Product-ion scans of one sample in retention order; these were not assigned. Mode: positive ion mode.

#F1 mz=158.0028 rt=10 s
m_z: 55.935; abundance: 4 / m_z: 78.997; abundance: 10 / m_z: 97.008; abundance: 40 / m_z: 106.992; abundance: 49 / m_z: 125.003; abundance: 100 / m_z: 128.951; abundance: 6

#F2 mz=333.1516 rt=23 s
m_z: 84.960; abundance: 5 / m_z: 135.003; abundance: 32 / m_z: 149.060; abundance: 31 / m_z: 195.059; abundance: 6 / m_z: 227.201; abundance: 41 / m_z: 294.930; abundance: 6
m_z: 316.008; abundance: 4 / m_z: 317.371; abundance: 4 / m_z: 319.383; abundance: 6 / m_z: 333.152; abundance: 100

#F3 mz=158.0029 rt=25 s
m_z: 78.997; abundance: 9 / m_z: 97.008; abundance: 40 / m_z: 106.992; abundance: 46 / m_z: 125.003; abundance: 100

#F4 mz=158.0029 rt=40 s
m_z: 78.997; abundance: 9 / m_z: 97.008; abundance: 41 / m_z: 106.992; abundance: 46 / m_z: 125.003; abundance: 100

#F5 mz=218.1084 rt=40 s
m_z: 84.960; abundance: 25 / m_z: 149.012; abundance: 13 / m_z: 177.007; abundance: 8 / m_z: 180.931; abundance: 6 / m_z: 182.937; abundance: 11 / m_z: 191.941; abundance: 24
m_z: 194.944; abundance: 33 / m_z: 200.128; abundance: 100 / m_z: 200.947; abundance: 15 / m_z: 218.108; abundance: 50

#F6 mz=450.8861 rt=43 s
m_z: 62.028; abundance: 6 / m_z: 151.811; abundance: 6 / m_z: 200.934; abundance: 7 / m_z: 414.864; abundance: 100 / m_z: 415.865; abundance: 12 / m_z: 418.148; abundance: 6
m_z: 432.878; abundance: 12 / m_z: 435.945; abundance: 6

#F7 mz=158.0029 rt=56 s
m_z: 78.997; abundance: 10 / m_z: 97.008; abundance: 40 / m_z: 106.992; abundance: 47 / m_z: 125.002; abundance: 100

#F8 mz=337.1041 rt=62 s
m_z: 286.932; abundance: 14 / m_z: 290.896; abundance: 61 / m_z: 291.897; abundance: 14 / m_z: 295.917; abundance: 19 / m_z: 296.916; abundance: 22 / m_z: 308.907; abundance: 65
m_z: 314.882; abundance: 9 / m_z: 314.926; abundance: 26 / m_z: 318.904; abundance: 21 / m_z: 337.104; abundance: 100

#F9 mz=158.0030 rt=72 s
m_z: 78.997; abundance: 9 / m_z: 97.008; abundance: 40 / m_z: 106.992; abundance: 47 / m_z: 125.003; abundance: 100

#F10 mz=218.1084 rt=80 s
m_z: 84.960; abundance: 27 / m_z: 149.012; abundance: 13 / m_z: 177.007; abundance: 8 / m_z: 182.936; abundance: 12 / m_z: 191.941; abundance: 29 / m_z: 194.944; abundance: 32
m_z: 200.128; abundance: 100 / m_z: 200.926; abundance: 10 / m_z: 200.947; abundance: 21 / m_z: 218.109; abundance: 54

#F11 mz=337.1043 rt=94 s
m_z: 286.931; abundance: 11 / m_z: 290.896; abundance: 76 / m_z: 291.898; abundance: 15 / m_z: 295.917; abundance: 23 / m_z: 296.915; abundance: 20 / m_z: 308.907; abundance: 75
m_z: 314.880; abundance: 11 / m_z: 314.926; abundance: 29 / m_z: 318.907; abundance: 19 / m_z: 337.104; abundance: 100

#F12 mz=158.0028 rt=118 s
m_z: 78.997; abundance: 13 / m_z: 97.008; abundance: 40 / m_z: 106.992; abundance: 55 / m_z: 125.002; abundance: 100

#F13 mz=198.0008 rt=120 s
m_z: 106.992; abundance: 9 / m_z: 125.003; abundance: 21 / m_z: 156.974; abundance: 8 / m_z: 158.003; abundance: 10 / m_z: 174.985; abundance: 100 / m_z: 176.013; abundance: 6
m_z: 179.990; abundance: 4 / m_z: 198.001; abundance: 38

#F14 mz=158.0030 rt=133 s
m_z: 78.997; abundance: 7 / m_z: 86.097; abundance: 5 / m_z: 97.008; abundance: 40 / m_z: 106.992; abundance: 43 / m_z: 112.112; abundance: 10 / m_z: 125.003; abundance: 100

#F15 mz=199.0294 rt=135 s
m_z: 74.097; abundance: 10 / m_z: 97.008; abundance: 16 / m_z: 106.992; abundance: 43 / m_z: 125.003; abundance: 100 / m_z: 128.951; abundance: 4 / m_z: 158.003; abundance: 47
m_z: 174.985; abundance: 14 / m_z: 176.013; abundance: 33

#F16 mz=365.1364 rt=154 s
m_z: 56.076; abundance: 1 / m_z: 90.977; abundance: 3 / m_z: 92.974; abundance: 2 / m_z: 106.055; abundance: 2 / m_z: 117.934; abundance: 2 / m_z: 243.101; abundance: 2
m_z: 300.885; abundance: 17 / m_z: 353.211; abundance: 2 / m_z: 365.136; abundance: 100

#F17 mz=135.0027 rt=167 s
m_z: 105.070; abundance: 100 / m_z: 106.073; abundance: 12 / m_z: 108.081; abundance: 10 / m_z: 118.065; abundance: 10 / m_z: 135.003; abundance: 15

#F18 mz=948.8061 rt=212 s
m_z: 57.910; abundance: 4 / m_z: 59.050; abundance: 29 / m_z: 59.985; abundance: 4 / m_z: 97.114; abundance: 6 / m_z: 143.994; abundance: 5 / m_z: 311.294; abundance: 100
m_z: 312.298; abundance: 33 / m_z: 334.255; abundance: 6 / m_z: 359.327; abundance: 5

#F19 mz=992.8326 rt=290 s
m_z: 59.050; abundance: 14 / m_z: 311.294; abundance: 100 / m_z: 312.298; abundance: 8 / m_z: 339.326; abundance: 91 / m_z: 340.329; abundance: 8

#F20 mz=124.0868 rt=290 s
m_z: 83.060; abundance: 5 / m_z: 124.087; abundance: 100

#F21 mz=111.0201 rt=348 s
m_z: 70.065; abundance: 8 / m_z: 77.999; abundance: 6 / m_z: 87.004; abundance: 100 / m_z: 88.004; abundance: 21 / m_z: 89.002; abundance: 5 / m_z: 96.009; abundance: 13
m_z: 97.010; abundance: 12

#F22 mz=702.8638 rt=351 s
m_z: 90.977; abundance: 65 / m_z: 158.964; abundance: 67 / m_z: 226.952; abundance: 100 / m_z: 362.929; abundance: 11

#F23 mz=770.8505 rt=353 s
m_z: 90.977; abundance: 44 / m_z: 158.964; abundance: 50 / m_z: 226.952; abundance: 100 / m_z: 362.925; abundance: 17

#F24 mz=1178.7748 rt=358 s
m_z: 90.977; abundance: 38 / m_z: 158.964; abundance: 43 / m_z: 226.951; abundance: 100 / m_z: 362.926; abundance: 10 / m_z: 430.914; abundance: 10

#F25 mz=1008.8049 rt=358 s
m_z: 90.977; abundance: 94 / m_z: 158.964; abundance: 62 / m_z: 226.952; abundance: 100 / m_z: 362.928; abundance: 12

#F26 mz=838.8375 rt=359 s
m_z: 90.977; abundance: 40 / m_z: 158.964; abundance: 54 / m_z: 226.952; abundance: 100 / m_z: 362.926; abundance: 16 / m_z: 430.914; abundance: 10

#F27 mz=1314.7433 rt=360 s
m_z: 90.977; abundance: 27 / m_z: 158.964; abundance: 38 / m_z: 196.140; abundance: 8 / m_z: 226.952; abundance: 100 / m_z: 362.925; abundance: 11 / m_z: 423.266; abundance: 7
m_z: 430.913; abundance: 7 / m_z: 587.694; abundance: 8 / m_z: 614.781; abundance: 6 / m_z: 961.673; abundance: 7

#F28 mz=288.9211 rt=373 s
m_z: 90.977; abundance: 100 / m_z: 220.934; abundance: 22

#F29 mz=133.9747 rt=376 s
m_z: 84.960; abundance: 72 / m_z: 89.002; abundance: 32 / m_z: 90.001; abundance: 100 / m_z: 91.001; abundance: 31 / m_z: 98.007; abundance: 16 / m_z: 99.006; abundance: 55
m_z: 100.006; abundance: 18 / m_z: 102.970; abundance: 15 / m_z: 113.964; abundance: 18 / m_z: 119.957; abundance: 21

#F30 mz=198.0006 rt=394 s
m_z: 84.960; abundance: 16 / m_z: 106.992; abundance: 10 / m_z: 113.964; abundance: 6 / m_z: 125.003; abundance: 23 / m_z: 156.975; abundance: 7 / m_z: 158.003; abundance: 13
m_z: 174.985; abundance: 100 / m_z: 175.955; abundance: 7 / m_z: 176.013; abundance: 7 / m_z: 198.001; abundance: 39

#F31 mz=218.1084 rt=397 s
m_z: 72.081; abundance: 9 / m_z: 84.960; abundance: 22 / m_z: 149.012; abundance: 15 / m_z: 172.953; abundance: 18 / m_z: 177.007; abundance: 9 / m_z: 183.941; abundance: 14
m_z: 194.944; abundance: 11 / m_z: 199.997; abundance: 13 / m_z: 200.128; abundance: 100 / m_z: 218.108; abundance: 57

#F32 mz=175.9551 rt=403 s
m_z: 56.965; abundance: 23 / m_z: 84.960; abundance: 42 / m_z: 106.992; abundance: 19 / m_z: 125.003; abundance: 48 / m_z: 128.951; abundance: 32 / m_z: 131.002; abundance: 30
m_z: 131.974; abundance: 33 / m_z: 146.961; abundance: 23 / m_z: 149.012; abundance: 100 / m_z: 167.023; abundance: 28

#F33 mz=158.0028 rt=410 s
m_z: 55.935; abundance: 8 / m_z: 78.997; abundance: 7 / m_z: 97.008; abundance: 41 / m_z: 106.992; abundance: 44 / m_z: 111.968; abundance: 6 / m_z: 112.112; abundance: 7
m_z: 125.002; abundance: 100 / m_z: 128.951; abundance: 9 / m_z: 135.945; abundance: 5 / m_z: 146.961; abundance: 6

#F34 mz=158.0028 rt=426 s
m_z: 78.997; abundance: 8 / m_z: 97.008; abundance: 39 / m_z: 106.992; abundance: 45 / m_z: 125.002; abundance: 100 / m_z: 128.951; abundance: 4

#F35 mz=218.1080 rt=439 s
m_z: 84.960; abundance: 25 / m_z: 149.012; abundance: 10 / m_z: 177.007; abundance: 6 / m_z: 182.936; abundance: 7 / m_z: 191.941; abundance: 15 / m_z: 194.943; abundance: 27
m_z: 200.128; abundance: 100 / m_z: 200.926; abundance: 7 / m_z: 200.946; abundance: 11 / m_z: 218.108; abundance: 49

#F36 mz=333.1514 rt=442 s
m_z: 84.960; abundance: 7 / m_z: 135.003; abundance: 66 / m_z: 149.060; abundance: 99 / m_z: 150.063; abundance: 9 / m_z: 227.201; abundance: 59 / m_z: 302.896; abundance: 9
m_z: 310.377; abundance: 11 / m_z: 320.888; abundance: 11 / m_z: 329.891; abundance: 7 / m_z: 333.152; abundance: 100

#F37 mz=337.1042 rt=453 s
m_z: 286.932; abundance: 9 / m_z: 290.896; abundance: 59 / m_z: 291.895; abundance: 8 / m_z: 295.918; abundance: 11 / m_z: 296.916; abundance: 15 / m_z: 308.908; abundance: 55
m_z: 314.883; abundance: 9 / m_z: 314.926; abundance: 30 / m_z: 318.909; abundance: 17 / m_z: 337.104; abundance: 100

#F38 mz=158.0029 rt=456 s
m_z: 78.997; abundance: 8 / m_z: 97.008; abundance: 39 / m_z: 106.992; abundance: 44 / m_z: 125.003; abundance: 100

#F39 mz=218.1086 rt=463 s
m_z: 84.960; abundance: 26 / m_z: 149.013; abundance: 10 / m_z: 177.007; abundance: 7 / m_z: 180.932; abundance: 7 / m_z: 191.942; abundance: 20 / m_z: 194.944; abundance: 29
m_z: 200.128; abundance: 100 / m_z: 200.926; abundance: 13 / m_z: 200.947; abundance: 13 / m_z: 218.108; abundance: 52

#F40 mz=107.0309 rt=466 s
m_z: 56.965; abundance: 50 / m_z: 75.010; abundance: 14 / m_z: 78.997; abundance: 13 / m_z: 80.050; abundance: 7 / m_z: 84.015; abundance: 54 / m_z: 87.004; abundance: 5
m_z: 88.076; abundance: 5 / m_z: 88.953; abundance: 11 / m_z: 93.020; abundance: 18 / m_z: 97.008; abundance: 100

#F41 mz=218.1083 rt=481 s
m_z: 84.960; abundance: 30 / m_z: 149.012; abundance: 12 / m_z: 182.936; abundance: 7 / m_z: 191.941; abundance: 22 / m_z: 194.944; abundance: 31 / m_z: 200.128; abundance: 100
m_z: 200.164; abundance: 6 / m_z: 200.926; abundance: 10 / m_z: 200.947; abundance: 14 / m_z: 218.108; abundance: 59

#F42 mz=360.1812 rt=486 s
m_z: 84.960; abundance: 9 / m_z: 163.076; abundance: 11 / m_z: 204.934; abundance: 12 / m_z: 232.929; abundance: 42 / m_z: 250.937; abundance: 10 / m_z: 296.871; abundance: 12
m_z: 314.882; abundance: 100 / m_z: 318.906; abundance: 78 / m_z: 332.895; abundance: 58 / m_z: 336.914; abundance: 66

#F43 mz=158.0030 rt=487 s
m_z: 78.997; abundance: 8 / m_z: 97.008; abundance: 40 / m_z: 106.992; abundance: 43 / m_z: 125.003; abundance: 100

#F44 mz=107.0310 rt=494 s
m_z: 56.965; abundance: 53 / m_z: 74.976; abundance: 6 / m_z: 75.010; abundance: 17 / m_z: 78.997; abundance: 12 / m_z: 80.050; abundance: 10 / m_z: 84.015; abundance: 62
m_z: 87.004; abundance: 6 / m_z: 88.953; abundance: 10 / m_z: 93.020; abundance: 21 / m_z: 97.008; abundance: 100

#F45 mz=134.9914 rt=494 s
m_z: 56.965; abundance: 14 / m_z: 84.960; abundance: 100 / m_z: 92.950; abundance: 4 / m_z: 97.008; abundance: 10 / m_z: 102.970; abundance: 22 / m_z: 111.020; abundance: 6
m_z: 120.981; abundance: 10

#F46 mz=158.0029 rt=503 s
m_z: 78.997; abundance: 9 / m_z: 97.008; abundance: 39 / m_z: 106.992; abundance: 45 / m_z: 125.003; abundance: 100

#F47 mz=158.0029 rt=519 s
m_z: 78.997; abundance: 8 / m_z: 97.008; abundance: 40 / m_z: 106.992; abundance: 43 / m_z: 125.003; abundance: 100

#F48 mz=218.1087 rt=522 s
m_z: 84.960; abundance: 27 / m_z: 149.012; abundance: 10 / m_z: 180.931; abundance: 8 / m_z: 191.941; abundance: 26 / m_z: 194.944; abundance: 26 / m_z: 200.128; abundance: 100
m_z: 200.926; abundance: 10 / m_z: 200.947; abundance: 14 / m_z: 208.926; abundance: 6 / m_z: 218.108; abundance: 55

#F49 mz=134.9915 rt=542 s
m_z: 56.965; abundance: 13 / m_z: 84.960; abundance: 100 / m_z: 97.008; abundance: 9 / m_z: 102.970; abundance: 25 / m_z: 111.020; abundance: 5 / m_z: 120.981; abundance: 10
m_z: 128.019; abundance: 4

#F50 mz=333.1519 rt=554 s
m_z: 105.034; abundance: 6 / m_z: 135.003; abundance: 72 / m_z: 149.060; abundance: 71 / m_z: 150.063; abundance: 14 / m_z: 227.201; abundance: 48 / m_z: 280.903; abundance: 6
m_z: 302.894; abundance: 9 / m_z: 320.884; abundance: 6 / m_z: 321.384; abundance: 6 / m_z: 333.152; abundance: 100

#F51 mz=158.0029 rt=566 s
m_z: 78.997; abundance: 9 / m_z: 97.008; abundance: 40 / m_z: 106.992; abundance: 45 / m_z: 125.003; abundance: 100

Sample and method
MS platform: Q Exactive
Study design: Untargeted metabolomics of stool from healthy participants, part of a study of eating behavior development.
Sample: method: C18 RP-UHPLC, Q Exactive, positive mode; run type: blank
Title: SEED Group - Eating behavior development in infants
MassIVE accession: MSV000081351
